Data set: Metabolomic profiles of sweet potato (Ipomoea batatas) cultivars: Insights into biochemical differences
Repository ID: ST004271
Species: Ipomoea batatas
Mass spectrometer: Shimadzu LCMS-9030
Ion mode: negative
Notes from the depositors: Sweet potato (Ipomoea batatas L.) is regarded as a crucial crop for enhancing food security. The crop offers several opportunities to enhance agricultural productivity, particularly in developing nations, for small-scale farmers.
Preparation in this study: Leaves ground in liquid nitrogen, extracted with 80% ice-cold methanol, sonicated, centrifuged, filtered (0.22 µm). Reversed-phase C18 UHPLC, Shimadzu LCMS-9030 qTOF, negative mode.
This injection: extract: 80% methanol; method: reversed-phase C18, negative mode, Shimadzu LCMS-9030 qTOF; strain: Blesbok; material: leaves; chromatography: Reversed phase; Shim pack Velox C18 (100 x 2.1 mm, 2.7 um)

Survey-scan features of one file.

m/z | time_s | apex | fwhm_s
741.3569 | 286 | 1.2e3 | 8
731.3274 | 286 | 1.0e3 | 8
592.3068 | 286 | 9.8e2 | 11
889.4313 | 286 | 2.2e3 | 5
563.3479 | 286 | 1.4e3 | 2
663.2444 | 286 | 1.0e3 | 3
749.2374 | 286 | 1.0e3 | 3
493.2352 | 286 | 3.0e3 | 7
591.3029 | 286 | 2.5e3 | 11
890.4334 | 287 | 8.7e2 | 4
208.1424 | 287 | 1.0e3 | 5
629.2276 | 287 | 9.1e2 | 6
495.2500 | 287 | 2.5e3 | 5
519.1143 | 287 | 9.9e2 | 2
501.3079 | 287 | 9.9e2 | 5
547.3132 | 287 | 9.8e2 | 6
545.2032 | 287 | 8.1e2 | 9
939.4082 | 288 | 8.5e2 | 6
786.3862 | 288 | 9.6e2 | 4
663.2514 | 288 | 1.0e3 | 2
571.4006 | 288 | 1.2e3 | 5
555.2438 | 288 | 8.6e2 | 6
223.1341 | 288 | 8.8e2 | 5
583.2773 | 289 | 2.4e3 | 2
785.3837 | 289 | 2.0e3 | 6
585.2738 | 289 | 1.3e3 | 6
581.4292 | 289 | 1.2e3 | 5
609.2583 | 289 | 1.0e3 | 8
447.2606 | 289 | 2.4e3 | 6
516.7242 | 289 | 2.3e3 | 5
539.2153 | 289 | 1.1e3 | 4
429.2499 | 289 | 8.3e2 | 4
775.3545 | 289 | 2.0e3 | 6
619.2628 | 289 | 1.4e3 | 5
597.2495 | 289 | 8.9e2 | 8
813.4134 | 290 | 1.1e3 | 6
873.4268 | 290 | 1.4e3 | 6
671.2634 | 290 | 1.2e3 | 8
285.2074 | 291 | 8.8e2 | 6
491.2773 | 291 | 8.2e2 | 5
551.2136 | 291 | 1.5e3 | 6
583.2878 | 291 | 2.5e3 | 5
538.7369 | 291 | 2.2e3 | 5
545.2978 | 291 | 1.2e3 | 11
522.2478 | 291 | 9.5e2 | 7
287.2229 | 291 | 1.9e3 | 5
515.2855 | 291 | 1.1e3 | 11
195.1389 | 291 | 8.2e2 | 6
598.2819 | 292 | 2.3e3 | 5
559.2484 | 292 | 2.2e3 | 7
915.4465 | 292 | 2.1e3 | 6
239.1290 | 292 | 1.7e3 | 4
539.2721 | 292 | 1.2e3 | 4
465.2143 | 292 | 9.2e2 | 6
579.2595 | 292 | 1.6e3 | 11
321.1378 | 293 | 1.8e3 | 6
223.1104 | 293 | 1.4e3 | 6
917.4273 | 293 | 8.3e2 | 5
236.1053 | 293 | 2.7e3 | 6
221.1544 | 293 | 1.7e3 | 5
589.2873 | 293 | 1.8e3 | 11
916.4503 | 293 | 1.1e3 | 6
299.1323 | 293 | 8.1e2 | 4
351.1350 | 294 | 1.0e3 | 4
378.1539 | 294 | 1.0e3 | 6
887.3949 | 294 | 9.7e2 | 5
515.2495 | 294 | 9.3e2 | 3
255.0647 | 295 | 8.8e2 | 6
583.2742 | 295 | 1.1e3 | 3
663.2664 | 295 | 9.1e2 | 5
309.1713 | 295 | 9.6e2 | 9
443.1941 | 295 | 1.1e3 | 7
602.2875 | 297 | 8.5e2 | 4
341.2338 | 297 | 1.4e3 | 11
553.2274 | 298 | 2.2e3 | 6
311.1866 | 298 | 9.7e2 | 5
194.0823 | 299 | 1.3e3 | 5
727.3774 | 299 | 1.6e3 | 5
509.2383 | 299 | 1.4e3 | 4
583.2176 | 299 | 1.5e3 | 6
621.2155 | 300 | 1.1e3 | 5
564.2831 | 300 | 1.2e3 | 6
515.2485 | 300 | 8.2e2 | 2
441.2509 | 300 | 8.4e2 | 6
447.2594 | 301 | 2.4e3 | 7
673.2856 | 301 | 1.1e3 | 6
309.2072 | 301 | 9.2e2 | 5
814.4172 | 301 | 1.5e3 | 6
448.2668 | 301 | 1.1e3 | 7
671.2696 | 301 | 9.1e2 | 8
519.2509 | 301 | 1.6e3 | 6
727.2431 | 301 | 1.1e3 | 5
466.1916 | 302 | 1.5e3 | 7
741.3931 | 302 | 8.8e2 | 7
813.4143 | 303 | 3.1e3 | 6
727.3329 | 303 | 9.8e2 | 9
737.3622 | 303 | 2.5e3 | 10
437.2149 | 303 | 9.6e2 | 8
435.2161 | 303 | 1.9e3 | 9
307.1915 | 304 | 9.0e2 | 6
573.3289 | 306 | 8.7e2 | 6
841.4098 | 306 | 1.2e3 | 7
585.2597 | 307 | 1.6e3 | 5
564.2812 | 308 | 3.3e3 | 5
459.2034 | 309 | 1.1e3 | 6
691.3558 | 309 | 1.3e3 | 11
738.3653 | 309 | 9.9e2 | 13
648.2763 | 309 | 1.0e3 | 8
449.1748 | 310 | 1.2e3 | 5
765.3544 | 313 | 2.0e3 | 5
593.1315 | 314 | 3.0e3 | 5
522.2749 | 314 | 1.8e3 | 5
695.3514 | 315 | 1.1e3 | 6
523.2897 | 315 | 1.5e3 | 12
742.3963 | 315 | 1.4e3 | 6
477.2250 | 316 | 8.3e2 | 5
549.1051 | 316 | 3.1e3 | 6
305.1761 | 317 | 1.4e3 | 5
565.2800 | 317 | 2.4e3 | 7
648.2754 | 317 | 1.2e3 | 7
529.3024 | 317 | 1.6e3 | 3
550.1086 | 317 | 9.8e2 | 6
595.3378 | 317 | 8.5e2 | 5
647.2722 | 318 | 3.3e3 | 6
561.2094 | 318 | 1.7e3 | 7
653.4429 | 318 | 1.7e3 | 5
603.2827 | 318 | 1.6e3 | 6
663.4719 | 318 | 8.4e2 | 6
913.4667 | 319 | 1.4e3 | 4
468.2071 | 319 | 3.2e3 | 7
749.4184 | 319 | 1.1e3 | 6
126.9046 | 320 | 1.9e3 | 109
573.3296 | 320 | 1.3e3 | 10
469.2455 | 321 | 8.9e2 | 13
561.2727 | 321 | 1.1e3 | 13
253.1032 | 321 | 1.2e3 | 8
594.2686 | 321 | 1.1e3 | 9
593.2649 | 322 | 2.9e3 | 10
471.2609 | 322 | 3.4e3 | 6
576.3116 | 323 | 1.6e3 | 11
459.2032 | 323 | 8.8e2 | 6
899.4502 | 323 | 1.3e3 | 3
354.2267 | 324 | 1.2e3 | 5
287.2423 | 324 | 1.1e3 | 5
297.1168 | 325 | 8.5e2 | 3
377.1951 | 325 | 1.6e3 | 6
505.2813 | 325 | 1.3e3 | 11
913.4677 | 326 | 1.2e3 | 6
311.2177 | 326 | 8.7e2 | 4
469.2208 | 327 | 1.3e3 | 6
307.1918 | 327 | 8.5e2 | 4
479.2649 | 328 | 1.0e3 | 3
470.2233 | 328 | 1.2e3 | 7
448.2430 | 329 | 3.4e3 | 6
360.2759 | 329 | 1.7e3 | 4
450.2587 | 330 | 2.0e3 | 6
387.2871 | 330 | 1.1e3 | 6
112.9853 | 331 | 8.8e2 | 22
325.2023 | 332 | 2.1e3 | 5
632.2802 | 333 | 9.1e2 | 5
472.2643 | 333 | 1.8e3 | 6
537.2323 | 333 | 8.2e2 | 5
429.2501 | 333 | 2.5e3 | 11
631.2775 | 333 | 2.0e3 | 6
447.1351 | 335 | 2.0e3 | 7
693.3356 | 336 | 1.4e3 | 6
797.4192 | 337 | 2.4e3 | 6
629.2273 | 340 | 1.2e3 | 5
233.1546 | 340 | 1.7e3 | 6
311.2230 | 341 | 1.2e3 | 5
360.2755 | 341 | 1.4e3 | 4
717.2929 | 341 | 8.7e2 | 8
292.1999 | 344 | 1.1e3 | 5
655.2741 | 344 | 9.9e2 | 4
588.2910 | 345 | 1.6e3 | 6
578.3111 | 346 | 8.2e2 | 5
221.1546 | 347 | 1.2e3 | 5
463.2706 | 347 | 1.1e3 | 4
432.2481 | 347 | 1.6e3 | 5
433.2596 | 348 | 2.5e3 | 5
725.3981 | 349 | 8.5e2 | 4
461.2313 | 351 | 1.3e3 | 9
531.2819 | 353 | 1.3e3 | 6
708.3555 | 354 | 8.3e2 | 5
707.3511 | 354 | 2.0e3 | 6
315.2546 | 354 | 1.6e3 | 5
269.1314 | 354 | 1.3e3 | 8
545.2770 | 355 | 1.1e3 | 6
353.1786 | 356 | 1.1e3 | 14
144.9231 | 356 | 1.0e3 | 3
277.1447 | 356 | 9.6e2 | 8
695.3508 | 357 | 1.2e3 | 5
673.2172 | 358 | 1.2e3 | 5
275.2016 | 360 | 9.2e2 | 4
741.1482 | 360 | 1.8e3 | 5
393.1378 | 360 | 1.5e3 | 4
709.3220 | 362 | 8.4e2 | 3
549.2386 | 362 | 1.1e3 | 10
291.1968 | 362 | 2.3e3 | 7
429.1874 | 362 | 1.1e3 | 7
292.2001 | 362 | 9.9e2 | 4
707.3516 | 363 | 1.8e3 | 6
673.3453 | 363 | 8.3e2 | 6
293.3147 | 363 | 8.5e2 | 2
883.4206 | 364 | 1.6e3 | 6
529.2492 | 364 | 1.1e3 | 3
355.1953 | 364 | 9.3e2 | 8
884.4239 | 365 | 9.1e2 | 6
462.2583 | 365 | 2.0e3 | 6
695.3513 | 365 | 9.4e2 | 6
250.1450 | 365 | 3.0e3 | 5
464.2739 | 366 | 1.8e3 | 5
627.2110 | 366 | 2.4e3 | 5
969.4563 | 366 | 1.2e3 | 5
719.2226 | 367 | 3.3e3 | 5
315.2545 | 367 | 1.8e3 | 5
525.2710 | 367 | 8.6e2 | 6
134.8943 | 367 | 8.4e2 | 13
117.9282 | 367 | 8.4e2 | 15
341.1796 | 368 | 1.0e3 | 5
263.1652 | 368 | 1.0e3 | 4
461.2319 | 370 | 9.0e2 | 9
545.2978 | 370 | 1.8e3 | 3
547.2690 | 371 | 1.4e3 | 3
463.2461 | 371 | 1.0e3 | 2
722.5076 | 371 | 2.5e3 | 1
808.4689 | 372 | 1.8e3 | 1
723.4841 | 372 | 1.7e3 | 2
676.5103 | 372 | 2.4e3 | 1
721.7405 | 372 | 1.2e3 | 1
723.1602 | 372 | 2.8e3 | 2
722.9667 | 372 | 3.4e3 | 6
724.5298 | 372 | 1.3e3 | 2
397.0403 | 372 | 1.3e3 | 2
733.2394 | 372 | 8.8e2 | 5
676.2042 | 372 | 8.7e2 | 3
757.3436 | 372 | 3.4e3 | 15
723.7412 | 372 | 2.6e3 | 6
723.6982 | 372 | 2.3e3 | 7
723.9422 | 372 | 1.1e3 | 6
724.5449 | 373 | 1.5e3 | 5
740.3633 | 373 | 1.1e3 | 7
463.2471 | 373 | 8.6e2 | 1
724.3274 | 373 | 1.4e3 | 5
725.4954 | 373 | 1.0e3 | 8
722.7479 | 373 | 3.0e3 | 5
722.2720 | 373 | 2.8e3 | 6
724.6121 | 373 | 8.2e2 | 4
721.8985 | 373 | 2.8e3 | 5
722.8423 | 373 | 2.1e3 | 5
722.8754 | 373 | 2.1e3 | 5
725.0345 | 373 | 1.2e3 | 5
461.1522 | 373 | 1.2e3 | 4
724.4551 | 373 | 1.1e3 | 6
793.4728 | 373 | 1.0e3 | 5
676.6254 | 373 | 8.6e2 | 3
722.0925 | 374 | 3.3e3 | 5
722.0659 | 374 | 3.3e3 | 5
721.6469 | 374 | 3.2e3 | 5
723.2885 | 374 | 3.2e3 | 5
722.6226 | 374 | 2.9e3 | 6
676.4984 | 374 | 2.5e3 | 2
723.6552 | 374 | 2.4e3 | 7
743.3468 | 374 | 1.8e3 | 15
723.8328 | 374 | 1.8e3 | 6
787.3508 | 374 | 1.7e3 | 15
676.2537 | 374 | 1.0e3 | 1
677.0047 | 374 | 8.9e2 | 2
723.4784 | 374 | 1.8e3 | 8
676.5494 | 374 | 1.5e3 | 1
775.3452 | 374 | 1.3e3 | 15
724.6491 | 374 | 1.1e3 | 3
712.9631 | 374 | 9.2e2 | 3
724.8320 | 374 | 8.5e2 | 4
793.4294 | 374 | 8.5e2 | 2
722.8123 | 374 | 2.8e3 | 5
722.9339 | 374 | 2.0e3 | 3
716.3421 | 374 | 1.4e3 | 9
718.2984 | 374 | 1.2e3 | 2
724.5769 | 374 | 9.8e2 | 7
721.6750 | 374 | 2.2e3 | 2
724.5214 | 374 | 1.8e3 | 3
811.3239 | 374 | 1.4e3 | 14
724.0023 | 374 | 1.3e3 | 4
758.2843 | 374 | 9.3e2 | 13
723.2271 | 374 | 3.3e3 | 6
721.8651 | 374 | 3.0e3 | 2
721.8348 | 374 | 2.7e3 | 5
722.7795 | 374 | 2.4e3 | 6
722.9060 | 374 | 1.9e3 | 2
724.2670 | 374 | 1.6e3 | 3
774.2860 | 374 | 1.3e3 | 7
722.6849 | 375 | 3.0e3 | 5
723.6115 | 375 | 1.8e3 | 6
398.1394 | 375 | 1.5e3 | 8
676.1286 | 375 | 8.4e2 | 2
443.1412 | 375 | 3.0e3 | 6
807.4885 | 375 | 2.4e3 | 4
712.4844 | 375 | 2.1e3 | 4
723.7672 | 375 | 1.5e3 | 2
758.3473 | 375 | 1.4e3 | 15
793.4499 | 375 | 2.1e3 | 1
724.4868 | 375 | 1.9e3 | 2
724.2934 | 375 | 1.9e3 | 1
724.0713 | 375 | 1.4e3 | 6
676.5378 | 375 | 1.4e3 | 2
861.2857 | 375 | 1.1e3 | 16
725.4565 | 375 | 8.2e2 | 13
724.0359 | 375 | 2.0e3 | 1
676.9414 | 375 | 8.5e2 | 2
723.1348 | 376 | 2.4e3 | 3
765.3925 | 376 | 2.2e3 | 7
723.9067 | 376 | 1.4e3 | 5
725.5370 | 376 | 1.2e3 | 6
677.0911 | 376 | 1.1e3 | 1
722.2421 | 376 | 3.0e3 | 7
675.4926 | 376 | 1.7e3 | 5
724.2599 | 376 | 2.2e3 | 3
724.1037 | 376 | 1.8e3 | 1
721.7137 | 376 | 2.5e3 | 2
766.3957 | 376 | 1.0e3 | 7
753.2200 | 376 | 8.8e2 | 4
983.5617 | 376 | 8.7e2 | 4
726.3736 | 376 | 8.6e2 | 5
721.7998 | 376 | 2.7e3 | 6
807.4728 | 376 | 2.2e3 | 1
782.3271 | 376 | 8.2e2 | 10
841.3268 | 377 | 1.5e3 | 16
675.2592 | 377 | 1.1e3 | 2
722.5004 | 377 | 2.8e3 | 15
703.2281 | 377 | 2.2e3 | 5
789.5109 | 377 | 1.2e3 | 1
792.3641 | 377 | 9.7e2 | 14
807.4545 | 378 | 2.2e3 | 13
713.4782 | 378 | 1.5e3 | 2
676.5392 | 378 | 1.3e3 | 1
351.2182 | 378 | 8.4e2 | 6
697.3670 | 379 | 3.3e3 | 4
295.2281 | 379 | 2.2e3 | 5
545.2984 | 379 | 1.1e3 | 4
722.2524 | 379 | 9.0e2 | 1
789.1746 | 379 | 1.8e3 | 5
547.2698 | 379 | 9.4e2 | 3
724.5437 | 379 | 9.0e2 | 2
712.4740 | 379 | 1.4e3 | 5
721.7693 | 379 | 1.4e3 | 3
847.3116 | 379 | 9.3e2 | 11
789.4930 | 379 | 9.0e2 | 3
725.5394 | 379 | 1.1e3 | 1
779.2848 | 380 | 1.6e3 | 17
858.3458 | 380 | 1.5e3 | 15
721.7427 | 380 | 1.5e3 | 7
397.0519 | 380 | 1.0e3 | 3
807.5147 | 380 | 9.6e2 | 2
806.3239 | 380 | 2.5e3 | 15
723.5094 | 380 | 1.8e3 | 1
839.3454 | 380 | 8.5e2 | 12
676.4777 | 380 | 8.4e2 | 6
722.0663 | 380 | 3.0e3 | 5
675.2621 | 380 | 1.1e3 | 3
724.0338 | 380 | 1.7e3 | 3
724.2342 | 380 | 1.2e3 | 7
515.2639 | 380 | 1.0e3 | 3
792.3050 | 380 | 9.9e2 | 7
722.8119 | 381 | 2.3e3 | 3
711.5166 | 381 | 2.2e3 | 3
723.7928 | 381 | 1.8e3 | 4
789.5302 | 381 | 1.3e3 | 2
721.6447 | 381 | 2.6e3 | 3
713.5023 | 381 | 2.0e3 | 1
721.2621 | 381 | 1.4e3 | 5
774.2873 | 381 | 1.1e3 | 9
724.8016 | 381 | 9.5e2 | 2
724.5175 | 381 | 1.4e3 | 2
721.9677 | 381 | 2.7e3 | 4
721.8710 | 381 | 2.3e3 | 4
676.5185 | 381 | 2.2e3 | 1
724.9901 | 381 | 1.2e3 | 5
721.6068 | 381 | 3.3e3 | 3
711.4821 | 381 | 2.3e3 | 3
780.3288 | 381 | 1.4e3 | 16
144.9232 | 381 | 8.9e2 | 7
722.1272 | 382 | 3.4e3 | 3
723.0335 | 382 | 2.7e3 | 6
796.3041 | 382 | 1.8e3 | 15
778.2901 | 382 | 1.7e3 | 15
676.2863 | 382 | 8.3e2 | 3
809.4643 | 382 | 1.3e3 | 4
712.5047 | 382 | 1.3e3 | 3
675.2068 | 382 | 1.2e3 | 1
723.1365 | 382 | 3.1e3 | 4
857.3422 | 382 | 3.1e3 | 16
445.2604 | 382 | 1.6e3 | 7
713.4629 | 382 | 1.0e3 | 4
794.4367 | 382 | 8.9e2 | 2
724.7720 | 382 | 8.1e2 | 4
808.4460 | 382 | 1.7e3 | 5
808.4730 | 382 | 2.2e3 | 3
723.5403 | 382 | 1.8e3 | 5
781.3246 | 382 | 1.7e3 | 16
